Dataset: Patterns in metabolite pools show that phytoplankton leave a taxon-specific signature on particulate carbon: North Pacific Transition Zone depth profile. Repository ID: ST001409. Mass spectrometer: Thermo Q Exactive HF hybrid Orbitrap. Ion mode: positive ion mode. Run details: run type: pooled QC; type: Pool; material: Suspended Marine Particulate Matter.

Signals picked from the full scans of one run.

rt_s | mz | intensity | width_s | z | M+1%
150 | 195.123 | 4.1e4 | 20 | - | -
150 | 353.352 | 3.2e4 | 15 | - | -
150 | 130.065 | 3.0e4 | 24 | - | -
150 | 438.179 | 2.6e4 | 8 | - | -
151 | 260.113 | 1.3e5 | 34 | - | -
151 | 323.175 | 6.9e4 | 19 | - | -
151 | 332.186 | 4.1e4 | 15 | - | -
151 | 155.118 | 4.1e4 | 15 | - | -
151 | 340.620 | 3.1e4 | 11 | - | -
151 | 498.147 | 2.9e4 | 14 | - | -
152 | 181.014 | 4.4e4 | 41 | - | -
152 | 449.265 | 3.4e4 | 6 | - | -
152 | 144.077 | 3.2e4 | 9 | - | -
152 | 427.025 | 3.1e4 | 6 | - | -
152 | 183.113 | 2.7e4 | 11 | - | -
153 | 213.094 | 1.7e5 | 10 | - | -
154 | 506.040 | 2.6e4 | 5 | - | -
154 | 467.147 | 7.9e4 | 46 | - | -
154 | 561.700 | 3.8e4 | 7 | - | -
154 | 208.155 | 3.5e4 | 10 | - | -
155 | 656.755 | 9.6e4 | 41 | 1 | 27
155 | 62.982 | 4.3e4 | 180 | - | -
155 | 358.234 | 3.4e4 | 8 | - | -
155 | 166.050 | 2.9e4 | 9 | - | -
156 | 357.098 | 1.6e5 | 87 | - | -
156 | 327.337 | 3.7e4 | 26 | - | -
158 | 166.975 | 4.6e4 | 96 | - | -
158 | 686.691 | 4.3e4 | 8 | - | -
158 | 107.086 | 3.2e4 | 11 | - | -
158 | 313.143 | 3.0e4 | 12 | - | -
159 | 156.991 | 4.0e4 | 11 | - | -
159 | 151.092 | 3.1e4 | 13 | - | -
159 | 288.145 | 2.8e4 | 5 | - | -
159 | 209.129 | 2.8e4 | 16 | - | -
160 | 373.093 | 3.1e4 | 10 | - | -
161 | 367.952 | 2.9e4 | 5 | - | -
162 | 339.921 | 7.0e4 | 54 | - | -
162 | 398.265 | 5.1e4 | 32 | - | -
162 | 359.966 | 4.8e4 | 30 | - | -
162 | 427.026 | 3.1e4 | 14 | - | -
